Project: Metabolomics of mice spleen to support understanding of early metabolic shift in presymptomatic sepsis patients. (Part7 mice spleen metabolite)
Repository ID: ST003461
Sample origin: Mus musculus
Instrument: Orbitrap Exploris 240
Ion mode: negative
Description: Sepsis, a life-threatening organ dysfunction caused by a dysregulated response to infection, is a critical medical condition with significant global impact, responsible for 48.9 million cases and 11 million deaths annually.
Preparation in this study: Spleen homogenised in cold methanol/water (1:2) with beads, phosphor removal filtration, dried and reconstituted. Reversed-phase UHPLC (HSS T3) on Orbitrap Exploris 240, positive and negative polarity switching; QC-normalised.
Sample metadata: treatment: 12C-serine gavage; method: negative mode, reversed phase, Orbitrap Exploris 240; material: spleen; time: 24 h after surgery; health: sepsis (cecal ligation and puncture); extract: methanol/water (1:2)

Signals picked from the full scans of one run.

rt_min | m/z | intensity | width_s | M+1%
1.23 | 161.046 | 1.4e5 | 6 | -
1.23 | 152.996 | 1.3e5 | 3 | -
1.23 | 268.105 | 1.3e5 | 3 | -
1.23 | 369.121 | 1.3e5 | 3 | -
1.23 | 347.019 | 1.3e5 | 3 | -
1.23 | 253.050 | 1.1e5 | 2 | -
1.23 | 75.009 | 1.1e5 | 5 | -
1.23 | 346.011 | 1.1e5 | 3 | -
1.23 | 319.985 | 9.0e4 | 3 | -
1.23 | 143.035 | 7.3e4 | 5 | -
1.23 | 368.124 | 6.2e4 | 3 | -
1.23 | 136.033 | 5.9e4 | 3 | -
1.23 | 326.110 | 5.0e4 | 3 | -
1.24 | 217.048 | 3.3e5 | 5 | -
1.24 | 228.799 | 1.1e5 | 3 | -
1.24 | 94.981 | 9.2e4 | 3 | -
1.24 | 118.993 | 7.9e4 | 19 | -
1.25 | 275.054 | 3.9e5 | 3 | 6
1.25 | 333.178 | 3.2e5 | 3 | -
1.25 | 239.077 | 1.4e5 | 3 | -
1.25 | 235.942 | 1.3e5 | 5 | -
1.25 | 219.046 | 1.0e5 | 5 | -
1.25 | 362.875 | 8.3e4 | 57 | 21
1.25 | 102.934 | 6.8e4 | 23 | -
1.25 | 273.979 | 5.9e4 | 5 | -
1.25 | 245.007 | 5.8e4 | 3 | -
1.25 | 139.985 | 5.8e4 | 3 | -
1.26 | 397.116 | 3.7e5 | 3 | -
1.26 | 283.105 | 2.1e5 | 4 | -
1.26 | 101.024 | 1.9e5 | 7 | -
1.26 | 427.127 | 1.7e5 | 3 | -
1.26 | 293.944 | 1.6e5 | 2 | -
1.26 | 300.076 | 1.6e5 | 2 | -
1.26 | 260.941 | 1.2e5 | 2 | -
1.26 | 288.131 | 1.1e5 | 3 | -
1.26 | 336.979 | 9.5e4 | 2 | -
1.26 | 415.157 | 7.6e4 | 3 | -
1.26 | 316.026 | 5.7e4 | 3 | -
1.26 | 219.937 | 5.6e4 | 3 | -
1.26 | 385.146 | 5.5e4 | 4 | -
1.27 | 119.035 | 2.8e5 | 6 | -
1.27 | 230.126 | 2.8e5 | 3 | -
1.27 | 194.103 | 2.1e5 | 3 | -
1.27 | 287.147 | 1.7e5 | 3 | -
1.27 | 88.040 | 1.4e5 | 3 | -
1.27 | 256.050 | 1.4e5 | 4 | -
1.27 | 209.908 | 9.8e4 | 3 | -
1.27 | 159.078 | 9.1e4 | 2 | -
1.27 | 272.063 | 7.9e4 | 4 | -
1.27 | 353.070 | 7.7e4 | 4 | -
1.27 | 113.989 | 7.6e4 | 13 | -
1.27 | 185.057 | 6.3e4 | 3 | -
1.27 | 261.092 | 5.9e4 | 6 | -
1.27 | 218.929 | 5.4e4 | 3 | -
1.27 | 264.935 | 5.1e4 | 3 | -
1.28 | 244.877 | 2.6e5 | 4 | -
1.28 | 246.874 | 2.1e5 | 4 | -
1.28 | 157.845 | 1.3e5 | 4 | -
1.28 | 159.842 | 8.5e4 | 4 | -
1.29 | 303.921 | 4.2e5 | 3 | 8
1.29 | 267.944 | 2.6e5 | 3 | -
1.29 | 272.054 | 1.2e5 | 3 | -
1.29 | 174.088 | 1.1e5 | 3 | -
1.29 | 269.942 | 8.8e4 | 3 | -
1.29 | 234.055 | 8.8e4 | 3 | -
1.29 | 339.898 | 8.6e4 | 3 | -
1.29 | 297.955 | 8.4e4 | 4 | -
1.29 | 341.894 | 8.4e4 | 3 | -
1.29 | 293.013 | 7.5e4 | 3 | -
1.29 | 164.039 | 6.3e4 | 3 | -
1.29 | 350.070 | 6.3e4 | 4 | -
1.29 | 158.847 | 5.9e4 | 4 | -
1.29 | 277.973 | 5.7e4 | 5 | -
1.29 | 236.078 | 5.0e4 | 3 | -
1.30 | 333.932 | 2.3e5 | 3 | -
1.30 | 215.869 | 2.2e5 | 5 | -
1.30 | 125.873 | 2.0e5 | 6 | -
1.30 | 197.808 | 1.8e5 | 4 | -
1.30 | 207.045 | 1.8e5 | 3 | -
1.30 | 195.811 | 1.5e5 | 4 | -
1.30 | 335.929 | 1.4e5 | 3 | -
1.30 | 329.948 | 1.3e5 | 3 | -
1.30 | 127.870 | 1.3e5 | 4 | -
1.30 | 207.837 | 1.2e5 | 3 | -
1.30 | 205.840 | 1.1e5 | 4 | -
1.30 | 255.822 | 1.0e5 | 10 | -
1.30 | 199.805 | 9.8e4 | 4 | -
1.30 | 219.846 | 9.7e4 | 3 | -
1.30 | 257.819 | 9.2e4 | 11 | -
1.30 | 183.848 | 9.1e4 | 4 | -
1.30 | 293.971 | 9.1e4 | 3 | -
1.30 | 331.945 | 7.2e4 | 3 | -
1.30 | 187.861 | 6.7e4 | 3 | -
1.30 | 214.997 | 6.7e4 | 3 | -
1.30 | 185.845 | 6.2e4 | 3 | -
1.30 | 239.115 | 6.1e4 | 3 | -
1.30 | 161.850 | 5.1e4 | 5 | -
1.31 | 202.084 | 3.8e5 | 3 | -
1.31 | 275.908 | 3.7e5 | 5 | -
1.31 | 237.934 | 2.2e5 | 4 | -
1.31 | 212.024 | 1.3e5 | 3 | -
1.31 | 149.046 | 1.2e5 | 5 | -
1.31 | 247.963 | 1.2e5 | 3 | -
1.31 | 82.954 | 7.9e4 | 3 | -
1.31 | 277.904 | 5.8e4 | 3 | -
1.33 | 257.072 | 2.4e5 | 3 | -
1.33 | 347.995 | 9.8e4 | 3 | -
1.33 | 344.948 | 9.5e4 | 4 | -
1.33 | 340.964 | 7.1e4 | 3 | -
1.33 | 382.921 | 5.8e4 | 4 | -
1.33 | 346.945 | 5.4e4 | 4 | -
1.34 | 311.884 | 4.0e5 | 3 | -
1.34 | 110.985 | 3.4e5 | 3 | -
1.34 | 220.083 | 2.9e5 | 4 | 9
1.34 | 396.162 | 2.7e5 | 3 | -
1.34 | 266.088 | 2.3e5 | 4 | -
1.34 | 366.152 | 2.1e5 | 3 | -
1.34 | 269.927 | 1.7e5 | 3 | -
1.34 | 299.937 | 1.5e5 | 3 | -
1.34 | 345.864 | 1.4e5 | 3 | -
1.34 | 347.861 | 1.2e5 | 3 | -
1.34 | 263.961 | 1.2e5 | 3 | -
1.34 | 377.049 | 1.1e5 | 2 | -
1.34 | 271.924 | 1.0e5 | 3 | -
1.34 | 274.919 | 9.0e4 | 3 | -
1.34 | 301.935 | 7.8e4 | 3 | -
1.34 | 284.947 | 7.3e4 | 3 | -
1.34 | 361.010 | 7.0e4 | 3 | -
1.34 | 384.072 | 6.5e4 | 3 | -
1.34 | 254.986 | 6.4e4 | 4 | -
1.34 | 279.065 | 6.3e4 | 3 | -
1.34 | 354.976 | 6.0e4 | 3 | -
1.34 | 316.025 | 6.0e4 | 5 | -
1.34 | 380.925 | 5.9e4 | 4 | -
1.34 | 423.963 | 5.4e4 | 3 | -
1.35 | 110.976 | 1.6e5 | 2 | -
1.35 | 283.939 | 8.0e4 | 5 | -
1.35 | 365.005 | 7.6e4 | 3 | -
1.35 | 313.881 | 7.2e4 | 3 | -
1.36 | 301.163 | 4.2e5 | 3 | -
1.36 | 368.059 | 4.0e5 | 3 | 14
1.36 | 274.152 | 2.6e5 | 3 | 13
1.36 | 262.105 | 1.7e5 | 3 | -
1.36 | 114.031 | 6.7e4 | 3 | -
1.36 | 264.109 | 5.1e4 | 3 | -
1.37 | 215.905 | 4.2e5 | 3 | -
1.37 | 288.132 | 2.9e5 | 3 | -
1.37 | 179.928 | 2.8e5 | 3 | -
1.37 | 217.902 | 2.5e5 | 3 | -
1.37 | 189.957 | 1.8e5 | 3 | -
1.37 | 270.121 | 1.3e5 | 3 | -
1.37 | 225.934 | 7.8e4 | 3 | -
1.37 | 181.925 | 7.2e4 | 3 | -
1.37 | 235.963 | 6.4e4 | 3 | -
1.37 | 274.070 | 5.0e4 | 3 | -
1.37 | 289.115 | 5.0e4 | 3 | -
1.38 | 215.160 | 3.9e5 | 3 | 11
1.38 | 313.953 | 3.8e5 | 3 | 7
1.38 | 152.120 | 1.8e5 | 2 | -
1.38 | 348.859 | 1.6e5 | 9 | -
1.38 | 126.881 | 1.0e5 | 5 | -
1.38 | 334.011 | 9.2e4 | 3 | -
1.38 | 170.871 | 8.0e4 | 5 | -
1.38 | 229.874 | 7.7e4 | 7 | -
1.38 | 170.833 | 7.3e4 | 10 | -
1.38 | 128.878 | 7.3e4 | 5 | -
1.38 | 349.868 | 5.4e4 | 6 | -
1.38 | 278.984 | 5.3e4 | 3 | -
1.39 | 206.103 | 1.8e5 | 3 | -
1.39 | 323.982 | 1.3e5 | 3 | -
1.39 | 339.838 | 1.2e5 | 11 | -
1.39 | 146.082 | 1.0e5 | 2 | -
1.39 | 136.910 | 6.1e4 | 5 | -
1.39 | 239.903 | 5.0e4 | 6 | -
1.40 | 215.067 | 2.4e5 | 3 | 8
1.40 | 187.861 | 6.6e4 | 5 | -
1.41 | 225.897 | 3.5e5 | 11 | -
1.41 | 125.873 | 2.2e5 | 5 | -
1.41 | 217.866 | 1.7e5 | 7 | -
1.41 | 304.870 | 1.5e5 | 10 | 18
1.41 | 227.895 | 1.2e5 | 7 | -
1.41 | 127.870 | 1.1e5 | 7 | -
1.41 | 197.902 | 1.0e5 | 10 | -
1.41 | 259.023 | 9.3e4 | 4 | -
1.41 | 221.843 | 6.6e4 | 7 | -
1.43 | 343.995 | 1.6e5 | 4 | 12
1.43 | 131.046 | 1.3e5 | 3 | -
1.43 | 321.966 | 8.3e4 | 3 | -
1.43 | 263.961 | 8.3e4 | 3 | -
1.43 | 225.055 | 7.4e4 | 3 | -
1.43 | 285.990 | 6.2e4 | 3 | -
1.43 | 299.937 | 5.9e4 | 3 | -
1.44 | 243.062 | 1.2e5 | 3 | -
1.45 | 389.168 | 2.3e5 | 3 | 21
1.45 | 283.942 | 1.7e5 | 5 | -
1.45 | 293.971 | 1.3e5 | 5 | -
1.45 | 285.940 | 1.0e5 | 4 | -
1.45 | 207.045 | 8.2e4 | 3 | -
1.45 | 168.030 | 7.0e4 | 3 | -
1.45 | 416.064 | 5.3e4 | 2 | -
